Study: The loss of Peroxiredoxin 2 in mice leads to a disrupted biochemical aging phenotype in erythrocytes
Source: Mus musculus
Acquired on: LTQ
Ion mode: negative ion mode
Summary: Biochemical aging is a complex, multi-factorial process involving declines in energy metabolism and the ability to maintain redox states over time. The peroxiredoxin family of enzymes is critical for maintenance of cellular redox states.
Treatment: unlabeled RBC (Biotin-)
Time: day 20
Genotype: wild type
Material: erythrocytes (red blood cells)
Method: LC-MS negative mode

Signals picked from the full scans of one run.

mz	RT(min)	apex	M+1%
338.8	7.22	1.0e3	-
311.2	7.22	1.0e3	-
226.2	7.24	1.5e3	-
248.1	7.25	9.4e2	-
303.7	7.25	9.1e2	-
313.0	7.25	9.1e2	-
267.1	7.26	1.4e3	-
301.0	7.26	1.3e3	-
315.7	7.28	1.2e3	-
372.8	7.28	1.0e3	-
314.7	7.28	1.0e3	-
379.7	7.28	9.3e2	-
272.6	7.31	1.2e3	-
349.6	7.31	1.1e3	-
302.8	7.32	1.2e3	-
280.5	7.33	1.1e3	-
260.2	7.37	1.5e3	-
315.1	7.38	1.3e3	-
273.0	7.43	1.4e3	-
331.4	7.45	9.3e2	-
